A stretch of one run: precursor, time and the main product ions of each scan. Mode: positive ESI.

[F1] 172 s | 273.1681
strong (>30%): 273.168
medium (5-30%): 195.100 197.138 258.110 271.081 271.153
weak (<5%): 114.019 151.055 168.056 194.070 194.988 198.101 210.940 212.940 223.045 223.176 224.087 232.084 233.087 256.101 256.152 271.197

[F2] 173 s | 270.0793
strong (>30%): 270.076
medium (5-30%): 123.117 146.106 149.026 182.080 193.080 195.108 202.066 202.087 214.032 222.078 224.090 230.085 232.091 238.092 245.051 251.142 252.207 256.042 268.077 268.121 268.162

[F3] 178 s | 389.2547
strong (>30%): 114.975 136.983 158.107 197.083 206.103 230.145 263.106 272.111 289.049 310.124 312.151 317.668 325.172 326.070 328.102 331.099 343.118 345.145 355.244 387.159 387.172 387.222

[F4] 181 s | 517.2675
strong (>30%): 517.262
medium (5-30%): 185.042 275.072 331.096 341.235 441.125 443.189 471.219 515.251
weak (<5%): 156.038 201.032 231.091 232.112 259.087 318.088 320.099 359.127 401.174 444.193 448.308 475.191 515.198

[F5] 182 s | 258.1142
strong (>30%): 258.111
medium (5-30%): 111.084 156.039 162.975 167.044 168.038 175.103 183.133 186.090 189.162 197.092 198.081 216.047 217.081 221.102 226.060 229.133 231.076 240.194 241.201 250.108 256.262

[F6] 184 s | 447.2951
strong (>30%): 447.292
medium (5-30%): 172.082 187.063 193.113 227.031 229.069 238.106 239.178 244.106 251.110 259.150 273.058 285.093 320.220 321.079 337.259 355.873 369.151 381.206 396.139 403.118 413.267

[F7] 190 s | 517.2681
strong (>30%): 517.262
medium (5-30%): 331.098 443.188
weak (<5%): 157.049 184.033 185.042 201.033 224.083 259.078 275.072 281.137 318.090 341.231 345.115 373.141 401.177 402.182 431.185 444.193 471.222 499.252 500.250

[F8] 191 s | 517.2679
strong (>30%): 517.263
medium (5-30%): 443.188 444.191
weak (<5%): 184.034 185.041 186.046 201.036 224.080 258.111 259.077 275.073 301.087 318.093 331.097 332.102 341.232 373.145 431.185 445.190 471.226 499.251 500.257

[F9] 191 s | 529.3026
strong (>30%): 527.279 529.298
medium (5-30%): 198.082 209.132 223.131 241.103 263.096 263.177 272.121 353.149 471.216 477.222 478.223 484.161 526.257
weak (<5%): 127.035 153.997 200.073 203.051 235.100 238.094 322.100

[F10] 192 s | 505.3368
strong (>30%): 325.239 505.331
medium (5-30%): 110.031 190.127 209.140 221.120 229.075 230.106 251.060 251.193 257.178 271.134 293.124 298.158 303.058 326.237 327.196 337.128 364.193 391.113 497.277 503.297

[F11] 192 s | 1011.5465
strong (>30%): 517.265
medium (5-30%): 134.987 152.106 201.040 249.067 272.121 332.089 359.117 417.165 424.715 429.215 434.678 443.139 443.186 471.271 514.255 518.267 519.252 519.435 529.380 753.125 764.232

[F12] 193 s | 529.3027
strong (>30%): 527.280 529.297
medium (5-30%): 124.126 203.061 229.135 365.232 471.217
weak (<5%): 98.972 119.096 135.077 166.060 173.049 175.976 176.071 224.077 272.131 301.131 331.106 360.015 398.861 499.725 511.234

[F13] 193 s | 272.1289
strong (>30%): 272.127
medium (5-30%): 117.067 125.013 125.998 136.080 140.074 142.077 147.034 158.997 166.997 174.093 188.065 195.138 197.013 199.092 225.085 229.142 255.114 257.100 258.120 263.128 264.129

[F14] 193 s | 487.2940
strong (>30%): 235.202 257.173 325.237 487.287
medium (5-30%): 109.100 147.116 173.044 173.133 217.194 231.121 236.209 238.096 251.197 255.158 258.181 273.163 309.245 311.188 326.240 327.253 401.217 469.280

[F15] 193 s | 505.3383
strong (>30%): 325.235 326.243 505.333
medium (5-30%): 113.094 121.104 143.087 149.131 173.125 190.099 207.127 251.200 252.200 257.176 271.191 332.121 345.241 364.169 395.243 427.163 469.277 487.285 503.265

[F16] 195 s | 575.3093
strong (>30%): 575.301
medium (5-30%): 159.009 169.113 205.115 249.119 333.076 334.083 336.122 349.131 375.109 379.901 382.185 389.137 401.178 402.203 445.206 459.335 473.200 488.230 488.263 501.223 557.295

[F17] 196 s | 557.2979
strong (>30%): 557.293
medium (5-30%): 132.066 185.051 191.020 211.076 235.148 239.083 253.054 259.075 260.154 269.178 295.128 343.192 385.184 387.151 391.183 397.154 409.662 432.838 476.288 491.238 511.203

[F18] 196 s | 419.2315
strong (>30%): 257.175 258.176
medium (5-30%): 111.079 139.106 147.118 165.126 183.139 255.157 327.181 401.215
weak (<5%): 95.086 107.082 127.040 129.054 158.956 199.134 201.147 365.213 402.210 403.196 416.239 417.247

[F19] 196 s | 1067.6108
strong (>30%): 545.292
medium (5-30%): 325.168 331.099 471.220 527.279 543.248 546.294 559.308
weak (<5%): 171.024 272.128 430.220 459.204 472.227 529.295 547.293 548.293 561.283

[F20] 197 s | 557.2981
strong (>30%): 557.292
medium (5-30%): 99.091 113.001 152.976 238.102 245.106 257.170 272.123 303.138 326.063 341.262 342.145 349.109 362.201 395.236 396.248 457.708 463.208 475.228 505.251 544.247 555.280

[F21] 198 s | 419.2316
strong (>30%): 257.173
medium (5-30%): 95.086 183.135 258.176 327.179 401.212
weak (<5%): 129.055 145.046 147.114 153.129 165.129 184.137 199.128 201.150 259.191 328.181 383.207 402.221 403.192

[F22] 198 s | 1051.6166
strong (>30%): 527.281 529.295 545.291
medium (5-30%): 238.093 257.173 459.215 471.219 528.286 530.299 531.282 542.293 546.294
weak (<5%): 191.099 264.137 272.125 285.208 326.167 373.142 454.282 482.760 527.963 548.282

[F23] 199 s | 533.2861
strong (>30%): 272.126 355.246 530.300 531.290
medium (5-30%): 147.113 257.174 331.095 356.249 374.256 443.181 471.216 475.184 482.245 490.240 491.249 491.752 492.241 517.277 524.274 524.770 525.276 526.786

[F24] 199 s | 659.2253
strong (>30%): 659.218
medium (5-30%): 133.100 201.113 216.058 236.015 315.032 339.151 389.146 392.199 406.120 417.141 431.114 475.105 504.180 611.243 614.260 615.219 616.235 617.228 618.216 656.313 657.336

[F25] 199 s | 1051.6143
strong (>30%): 527.280 529.297 545.291
medium (5-30%): 471.224 528.284 530.299 531.300 546.294 795.425
weak (<5%): 238.096 272.131 293.050 533.279 533.780 534.283 547.299

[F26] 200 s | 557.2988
strong (>30%): 557.291
medium (5-30%): 307.160 323.129 341.134 381.167 465.147 491.730 538.209 555.323
weak (<5%): 156.039 229.111 238.099 259.079 286.170 288.200 397.171 426.695 463.714 463.744 481.204 491.226 539.774

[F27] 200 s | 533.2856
strong (>30%): 221.187 257.174 272.127 355.248 530.301 531.303
medium (5-30%): 133.100 238.093 251.197 259.152 264.125 273.127 293.060 307.156 482.251 490.241 490.743 491.248 524.276 524.772 525.276 529.289

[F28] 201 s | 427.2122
strong (>30%): 427.209
medium (5-30%): 150.058 152.066 201.144 203.131 210.054 231.127 237.020 238.096 247.130 272.121 282.244 285.211 295.114 320.017 346.148 355.130 379.854 382.209 409.086 411.142 411.695

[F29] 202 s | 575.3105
strong (>30%): 333.078 473.197 575.302
medium (5-30%): 185.040 331.097 334.087 348.101 389.136 401.179 417.172 445.206 446.209 461.208 474.201 501.228 557.295 558.302
weak (<5%): 237.111 335.084 471.216 502.233 543.267

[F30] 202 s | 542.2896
strong (>30%): 331.099 471.220
medium (5-30%): 184.034 185.041 201.036 238.093 257.173 259.077 345.115 373.145 387.162 401.176 443.191 459.221 472.222 490.242 527.280
weak (<5%): 147.029 156.038 275.073 332.101 429.210

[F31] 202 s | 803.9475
strong (>30%): 257.173 272.127 542.282 542.782 543.284
medium (5-30%): 231.082 238.094 257.102 275.043 293.054 325.172 456.210 475.187 490.241 499.243 499.734 524.279 524.768 533.279 533.769 548.271 803.940

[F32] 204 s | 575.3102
strong (>30%): 333.079 473.197 575.302
medium (5-30%): 348.099 389.143 401.180 417.168 474.204 501.225 557.287
weak (<5%): 145.025 201.034 251.207 325.232 331.102 334.080 403.156 445.203 471.210 475.210 502.223 558.284

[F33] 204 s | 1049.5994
strong (>30%): 527.282 528.285
medium (5-30%): 529.295 545.292 546.294
weak (<5%): 530.297

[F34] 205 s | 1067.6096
strong (>30%): 545.293
medium (5-30%): 471.220 546.296 547.298
weak (<5%): 527.282

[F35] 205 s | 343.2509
strong (>30%): 251.199 257.174 325.236
medium (5-30%): 95.084 109.099 113.095 135.115 149.134 151.106 159.116 165.124 167.137 183.135 205.199 223.203 224.086 233.188 252.204 258.178 272.788 326.238 341.198

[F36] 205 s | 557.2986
strong (>30%): 557.294
medium (5-30%): 257.177 287.131 293.052 325.167 475.177 505.247 539.277 555.350
weak (<5%): 147.114 151.050 158.993 239.083 259.087 273.113 311.069 395.236 461.195 463.194 482.717 491.227 554.312

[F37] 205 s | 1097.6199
strong (>30%): 545.294 575.303
medium (5-30%): 348.102 546.295 576.305 577.312
weak (<5%): 331.100 401.178 417.174 431.191 473.197

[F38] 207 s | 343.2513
strong (>30%): 251.199 257.173 325.234
medium (5-30%): 95.087 109.099 119.083 121.099 125.095 155.107 189.162 215.180 223.204 224.210 229.142 233.187 252.054 258.176 259.178 263.050 272.124 301.065 326.245

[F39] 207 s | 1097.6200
strong (>30%): 545.293 575.302
medium (5-30%): 473.197 474.203 546.297 576.306 577.307
weak (<5%): 348.102 471.219 557.290

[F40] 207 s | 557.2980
strong (>30%): 557.292
medium (5-30%): 239.088 257.172 258.175 272.127 281.137 293.051 323.134 325.172 424.212 449.192 457.185 457.694 475.180 483.215 491.226 491.734 496.240 539.285 543.342 555.291 555.355

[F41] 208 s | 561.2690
strong (>30%): 561.265
medium (5-30%): 149.145 201.124 230.085 239.095 240.097 241.103 269.145 272.128 341.133 396.242 419.169 459.218 475.187 487.189 491.738 496.726 506.260 531.787 558.295 559.176 559.301

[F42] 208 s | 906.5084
strong (>30%): 257.173
medium (5-30%): 183.136 258.177 285.167 325.234 372.189 383.202 391.193 401.218 402.217 403.194 409.344 419.225 420.232 454.160 455.163 469.276 487.286 488.293 513.345 545.294 743.456

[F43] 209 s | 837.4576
strong (>30%): 257.173
medium (5-30%): 129.170 130.059 165.120 183.141 229.092 258.176 315.126 401.218 402.219 419.222 435.193 460.906 506.744 533.436 545.291 545.329 657.368 819.431 820.446 823.416 837.469

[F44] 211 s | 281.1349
strong (>30%): 224.079 238.095 272.125
medium (5-30%): 131.000 147.028 156.033 158.993 175.032 177.006 191.108 203.104 209.110 211.062 219.017 226.075 229.092 239.087 241.122 264.130 275.036 277.118 279.197

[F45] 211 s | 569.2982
strong (>30%): 523.248 569.292
medium (5-30%): 185.044 201.039 248.054 259.078 271.117 275.075 318.094 331.098 401.192 442.221 443.186 444.174 482.247 483.217 484.221 500.234 524.252 551.280 552.285 567.256

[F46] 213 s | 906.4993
strong (>30%): 243.169 372.193 454.163 906.486
medium (5-30%): 100.111 116.067 150.088 156.102 201.121 264.122 282.245 287.139 326.230 351.101 355.181 369.109 373.194 409.340 443.195 453.332 455.163 456.165

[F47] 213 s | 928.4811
strong (>30%): 928.473
medium (5-30%): 211.137 235.141 350.208 373.192 391.094 394.170 395.179 425.199 431.312 443.186 475.306 476.147 492.343 621.321 642.294 686.311 687.296 813.402 815.344 815.393 926.495

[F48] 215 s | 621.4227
strong (>30%): 621.419
medium (5-30%): 105.071 123.080 156.098 157.020 202.012 219.015 269.103 305.148 307.066 380.134 381.186 402.176 468.247 491.259 495.198 536.110 546.097 561.653 576.303 619.319 619.390

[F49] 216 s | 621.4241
strong (>30%): 621.418
medium (5-30%): 151.045 161.134 163.118 202.150 243.171 255.116 301.162 306.153 311.073 387.198 463.071 487.701 493.715 501.217 531.691 555.288 574.274 580.204 595.234 612.829 618.439

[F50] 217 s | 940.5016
strong (>30%): 829.373 830.375 936.433 940.494
medium (5-30%): 215.103 243.170 271.201 344.236 391.144 456.099 470.357 526.179 545.292 619.221 720.276 791.363 829.459 831.369 922.486 928.456 937.450 938.427

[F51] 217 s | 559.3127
strong (>30%): 222.961 245.069 267.072 276.193 279.202 300.279 301.083 374.443 376.858 384.141 387.198 410.202 414.221 439.881 471.209 483.718 485.232 485.677 487.222 499.672 504.238 542.301

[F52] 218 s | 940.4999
strong (>30%): 619.210 675.242 829.371 830.368 922.488
medium (5-30%): 150.090 167.142 182.115 263.136 391.226 397.296 617.229 632.330 648.257 678.370 831.378 920.462 921.472 936.430 937.431 938.473 940.492

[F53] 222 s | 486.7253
strong (>30%): 325.235 486.718
medium (5-30%): 145.049 229.141 251.195 257.175 259.147 271.193 326.244 345.160 389.658 401.235 453.227 465.721 466.232 467.730 469.272 470.283 479.704 480.717 481.217 483.712

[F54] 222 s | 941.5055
strong (>30%): 829.372
medium (5-30%): 182.118 216.149 263.142 270.207 397.306 524.174 617.225 675.229 679.371 712.395 720.289 735.283 830.368 831.365 847.381 928.476 929.479 936.440 937.447 938.467 941.498

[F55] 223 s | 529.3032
strong (>30%): 527.282 529.297
medium (5-30%): 177.816 245.069 285.133 295.097 325.236 349.227 351.255 353.230 370.874 472.730 473.711 475.712 484.201 484.694 486.720 487.220 491.259 503.246 520.220 526.275

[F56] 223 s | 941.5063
strong (>30%): 829.371 830.375 938.459
medium (5-30%): 137.137 211.145 409.334 476.137 493.317 526.184 551.261 634.023 666.273 678.359 703.282 720.278 721.284 773.342 831.375 930.428 936.436 937.446 939.466

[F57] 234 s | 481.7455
strong (>30%): 137.130 142.137 182.133 259.080 280.915 317.169 367.652 391.011 397.151 413.236 419.691 428.869 432.201 437.110 470.745 471.205 472.720 473.240 479.260 479.717 480.214 481.751

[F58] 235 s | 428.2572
strong (>30%): 428.254
medium (5-30%): 392.274
weak (<5%): 105.069 133.070 192.083 226.948 260.151 273.120 290.181 305.096 317.140 332.862 341.090 341.116 349.050 351.218 356.177 373.074 373.289 376.186 390.169 392.319

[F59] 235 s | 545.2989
strong (>30%): 543.318 545.292
medium (5-30%): 150.971 185.044 185.070 202.039 228.127 259.074 275.074 307.185 309.159 331.100 345.120 389.905 413.652 431.184 443.189 471.216 472.228 473.222 490.721 513.258

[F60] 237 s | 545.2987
strong (>30%): 545.293
medium (5-30%): 331.095 401.178 443.188 471.219 472.220 493.697 501.236 507.511 543.316
weak (<5%): 182.114 184.031 185.039 185.135 224.081 281.132 367.249 482.205 485.278 502.263 507.481 528.284

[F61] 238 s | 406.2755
strong (>30%): 356.232 374.244 388.261 406.272
medium (5-30%): 120.100 130.087 320.257 334.269 338.268 352.285 357.238 358.229 370.250 371.253 372.249 373.262 375.251 376.239 377.243 389.263 390.259 391.262

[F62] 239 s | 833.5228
strong (>30%): 428.252 430.251
medium (5-30%): 392.275 429.255 431.253
weak (<5%): 390.265 393.274 428.490 432.253 485.267 621.176 700.168

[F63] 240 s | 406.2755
strong (>30%): 356.234 374.244 388.259 390.258 406.271
medium (5-30%): 120.102 320.259 338.267 352.279 357.235 358.232 359.232 370.250 371.251 375.248 376.241 377.246 389.262 391.260
weak (<5%): 129.078 142.084 372.248

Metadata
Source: Cyanobacteria
MS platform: maXis
Preparation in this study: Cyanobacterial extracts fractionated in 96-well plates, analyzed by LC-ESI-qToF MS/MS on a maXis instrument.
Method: LC-ESI-qToF MS/MS, maXis
Study: Cyanobacteria
